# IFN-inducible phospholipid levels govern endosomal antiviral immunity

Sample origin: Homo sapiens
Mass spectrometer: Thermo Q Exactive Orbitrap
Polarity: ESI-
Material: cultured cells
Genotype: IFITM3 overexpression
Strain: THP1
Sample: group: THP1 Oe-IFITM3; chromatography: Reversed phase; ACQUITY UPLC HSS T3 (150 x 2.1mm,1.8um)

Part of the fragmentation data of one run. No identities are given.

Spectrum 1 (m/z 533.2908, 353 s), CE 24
strong (>30%): 92.0738 186.0485 305.2496
medium (5-30%): 59.0173 69.9877 143.9283 215.8141

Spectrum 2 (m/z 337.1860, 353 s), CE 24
strong (>30%): 337.1845
medium (5-30%): 74.0251 107.9958 130.0650 214.0668 311.8856 334.8498

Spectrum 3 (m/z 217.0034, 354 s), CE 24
strong (>30%): 59.0125 174.9918 217.0024
medium (5-30%): 92.0760 171.8851 215.0094
weak (<5%): 215.1658

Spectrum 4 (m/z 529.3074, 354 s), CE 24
strong (>30%): 529.3061
medium (5-30%): 59.9259 94.9644 356.4371 475.3000

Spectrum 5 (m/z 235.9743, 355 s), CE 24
strong (>30%): 59.0125
medium (5-30%): 191.9839
weak (<5%): 207.9525

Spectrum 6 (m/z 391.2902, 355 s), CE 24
strong (>30%): 59.0125

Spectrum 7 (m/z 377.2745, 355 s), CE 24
strong (>30%): 53.9630 54.9369 64.8832 357.2350

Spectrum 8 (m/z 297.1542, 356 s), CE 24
strong (>30%): 297.1538
weak (<5%): 92.0721 187.9880 295.2301

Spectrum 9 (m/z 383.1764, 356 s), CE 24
strong (>30%): 59.0126
medium (5-30%): 50.3242 59.1589 60.3853 60.7777 67.3054 114.5353 323.1534

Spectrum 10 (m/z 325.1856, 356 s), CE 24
strong (>30%): 325.1851
weak (<5%): 61.9869 181.8487 184.0148 220.1233

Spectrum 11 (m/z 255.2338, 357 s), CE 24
strong (>30%): 255.2335
weak (<5%): 253.2181

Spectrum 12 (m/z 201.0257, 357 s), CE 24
strong (>30%): 59.0125 116.9273 199.1702
medium (5-30%): 61.9869 99.9246 119.9459 123.0355 157.0348 199.1333 201.0255
